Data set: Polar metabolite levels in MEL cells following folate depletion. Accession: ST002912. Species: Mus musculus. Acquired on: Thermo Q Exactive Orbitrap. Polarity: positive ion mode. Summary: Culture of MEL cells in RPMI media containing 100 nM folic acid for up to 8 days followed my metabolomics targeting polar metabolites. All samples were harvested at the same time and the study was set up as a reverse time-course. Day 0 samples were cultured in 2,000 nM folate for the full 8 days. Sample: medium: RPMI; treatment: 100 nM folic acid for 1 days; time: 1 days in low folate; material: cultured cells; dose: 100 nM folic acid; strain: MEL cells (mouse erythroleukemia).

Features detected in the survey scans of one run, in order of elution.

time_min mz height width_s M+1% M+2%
6.13 137.046 4.9e5 20 - -
6.13 280.150 2.3e5 19 - -
6.13 173.056 1.4e5 26 - -
6.13 158.117 1.1e5 16 - -
6.13 366.187 9.4e4 14 - -
6.13 200.128 9.2e4 90 - -
6.13 162.131 9.0e4 7 - -
6.13 139.113 8.7e4 6 - -
6.13 91.743 7.3e4 7 - -
6.13 165.113 7.0e4 10 - -
6.13 227.102 5.8e4 10 - -
6.13 262.144 5.6e4 4 - -
6.15 257.074 9.9e4 17 - -
6.15 214.126 7.4e4 51 - -
6.15 175.071 5.7e4 13 - -
6.18 706.535 7.0e4 10 - -
6.18 203.183 7.0e4 10 - -
6.18 196.072 6.9e4 36 - -
6.18 648.461 6.3e4 9 - -
6.20 201.087 6.1e4 16 - -
6.22 162.084 1.5e5 7 - -
6.27 170.117 6.2e4 60 - -
6.27 762.589 5.9e4 27 - -
6.30 150.052 7.7e4 9 - -
6.30 151.058 7.1e4 7 - -
6.32 182.190 1.7e5 32 - -
6.34 210.061 5.5e5 30 - -
6.34 162.998 1.2e5 69 - -
6.34 159.092 8.9e4 22 - -
6.37 207.061 3.2e5 40 - -
6.37 199.180 2.5e5 311 - -
6.37 162.112 7.0e4 16 - -
6.39 199.107 5.4e5 22 - -
6.39 203.103 2.1e5 36 - -
6.39 157.071 1.4e5 20 - -
6.39 215.131 1.3e5 20 - -
6.39 184.133 7.7e4 62 - -
6.39 190.034 6.7e4 48 - -
6.39 146.060 5.8e4 14 - -
6.39 166.053 5.6e4 16 - -
6.42 151.062 7.1e5 23 - -
6.42 152.054 5.9e5 23 6 -
6.42 109.063 2.5e5 22 - -
6.42 156.065 1.0e5 13 - -
6.42 150.052 9.7e4 12 - -
6.42 295.023 8.0e4 22 - -
6.42 172.067 7.3e4 19 - -
6.44 238.092 1.1e5 24 - -
6.44 91.743 5.7e4 14 - -
6.44 238.180 5.7e4 29 - -
6.46 155.069 7.7e5 20 - -
6.46 148.043 1.8e5 22 - -
6.46 151.058 8.8e4 14 - -
6.46 198.104 7.7e4 13 - -
6.46 156.987 5.9e4 54 - -
6.46 175.119 5.8e4 20 - -
6.49 104.053 2.3e5 22 - -
6.49 232.092 2.2e5 17 - -
6.49 154.056 1.9e5 23 - -
6.49 371.147 1.4e5 13 - -
6.49 140.044 1.4e5 22 - -
6.49 120.065 1.2e5 32 - -
6.49 155.075 1.2e5 23 - -
6.49 236.998 7.5e4 57 - -
6.49 252.118 5.7e4 25 - -
6.51 235.092 2.7e5 57 - -
6.51 102.055 1.0e5 27 - -
6.51 146.045 8.3e4 47 - -
6.51 169.133 6.7e4 65 - -
6.54 377.161 1.6e5 12 - -
6.54 325.160 1.1e5 16 - -
6.54 364.176 5.9e4 13 - -
6.54 165.113 5.8e4 32 - -
6.56 168.065 1.2e5 22 - -
6.56 293.151 1.8e5 18 - -
6.56 370.134 1.2e5 20 - -
6.58 138.055 4.1e5 20 - -
6.58 371.128 3.8e5 17 - -
6.58 260.053 3.8e5 19 10 10
6.58 144.065 3.0e5 23 - -
6.58 365.172 2.4e5 16 17 -
6.58 248.093 1.4e5 19 - -
6.58 230.083 8.8e4 12 - -
6.58 292.155 6.0e4 19 - -
6.58 141.066 5.7e4 31 - -
6.58 153.051 5.7e4 49 - -
6.61 126.055 1.4e5 33 - -
6.61 139.018 9.9e4 46 - -
6.63 310.196 7.5e4 14 - -
6.68 326.070 6.4e4 19 - -
6.71 246.094 2.2e5 17 - -
6.71 252.053 6.3e4 5 - -
6.71 384.403 1.6e5 60 - -
6.73 90.091 1.7e5 20 - -
6.73 118.123 1.1e5 23 - -
6.80 166.107 1.9e5 19 - -
6.85 178.122 2.5e5 20 - -
6.85 318.129 2.3e5 19 16 -
6.87 158.165 7.5e5 330 - -
6.87 159.149 6.9e5 312 - -
6.87 237.108 5.3e5 52 - -
6.87 190.012 2.6e5 15 - -
6.87 197.114 1.4e5 15 - -
6.87 234.982 1.3e5 74 - -
6.87 240.156 1.0e5 15 - -
6.87 215.139 7.9e4 73 - -
6.87 229.154 5.6e4 40 - -
6.90 217.191 1.6e5 70 - -
6.90 128.953 1.2e5 30 - -
6.90 145.170 6.3e4 31 - -
6.92 203.139 8.6e4 19 - -
6.92 160.152 6.8e4 62 - -
6.95 429.245 1.4e5 17 16 -
6.97 286.661 1.2e5 11 31 -
6.97 157.170 7.5e4 38 - -
6.97 253.103 5.9e4 21 - -
7.02 156.149 3.0e5 297 - -
7.02 168.077 1.5e5 19 - -
7.02 177.088 1.3e5 20 - -
7.02 117.139 7.5e4 55 - -
7.02 159.168 7.2e4 49 - -
7.06 89.107 4.4e5 62 - -
7.06 222.055 8.8e4 28 - -
7.10 264.155 5.2e5 12 11 -
7.10 257.074 2.5e5 17 - -
7.10 280.150 2.0e5 16 - -
7.10 198.087 9.6e4 17 - -
7.10 160.181 7.1e4 59 - -
7.10 159.157 6.6e4 24 - -
7.10 180.978 5.7e4 17 - -
7.14 165.051 5.3e5 33 11 13
7.14 241.079 2.2e5 15 - -
7.14 124.024 1.9e5 27 - -
7.14 98.975 1.7e5 32 - -
7.14 158.012 1.7e5 28 - -
7.14 273.048 1.5e5 18 - -
7.14 230.006 1.4e5 28 - -
7.14 142.035 1.0e5 27 - -
7.14 184.060 9.0e4 12 - -
7.14 202.071 8.7e4 12 - -
7.14 129.139 8.3e4 25 - -
7.14 263.146 8.1e4 23 - -
7.14 131.118 7.9e4 70 - -
7.14 315.172 7.2e4 9 35 -
7.14 246.074 7.1e4 13 - -
7.18 214.032 3.1e5 44 - -
7.18 230.186 2.6e5 11 - -
7.18 245.233 1.3e5 27 - -
7.18 240.207 9.7e4 12 - -
7.21 250.139 6.6e5 7 8 11
7.21 234.144 6.2e5 9 - -
7.21 77.091 5.9e5 7 - -
7.21 227.064 5.5e5 7 - -
7.21 172.060 4.6e5 9 - -
7.21 397.181 3.2e5 7 - -
7.21 364.125 2.8e5 7 - -
7.21 327.166 2.2e5 7 - -
7.21 232.083 2.0e5 11 - -
7.21 186.196 1.8e5 47 - -
7.21 358.980 1.7e5 108 - -
7.21 371.192 1.7e5 9 - -
7.21 208.064 1.6e5 9 - -
7.21 188.092 1.6e5 11 - -
7.21 84.044 1.5e5 7 - -
7.21 367.197 1.4e5 8 - -
7.21 341.181 1.3e5 8 - -
7.21 174.014 1.3e5 9 - -
7.21 253.129 1.2e5 8 - -
7.21 201.087 1.1e5 9 - -
7.21 151.012 1.1e5 37 - -
7.21 312.120 9.6e4 7 - -
7.21 147.168 9.3e4 27 - -
7.21 164.092 9.3e4 9 - -
7.21 219.080 8.3e4 12 - -
7.21 129.066 8.2e4 9 - -
7.21 172.097 7.8e4 12 - -
7.21 311.269 7.7e4 9 - -
7.21 269.044 7.7e4 8 - -
7.21 186.160 7.5e4 27 - -
7.21 168.069 6.6e4 9 - -
7.21 328.222 6.4e4 47 - -
7.21 146.081 6.3e4 15 - -
7.21 473.102 5.8e4 71 - -
7.21 274.106 5.7e4 21 - -
7.21 257.053 5.7e4 8 - -
7.21 160.097 5.7e4 28 - -
7.23 374.105 3.4e5 7 18 29
7.23 357.176 1.7e5 10 - -
7.23 396.087 7.9e4 6 - -
7.23 345.176 5.7e4 9 - -
7.25 176.037 6.9e5 9 - -
7.25 188.055 5.6e5 7 - -
7.25 304.150 5.3e5 6 - -
7.25 261.144 3.9e5 7 - -
7.25 320.144 3.8e5 6 - -
7.25 334.113 3.7e5 7 18 -
7.25 311.087 3.6e5 7 13 -
7.25 316.102 2.8e5 9 5 -
7.25 346.054 2.7e5 6 - -
7.25 148.060 2.5e5 14 - -
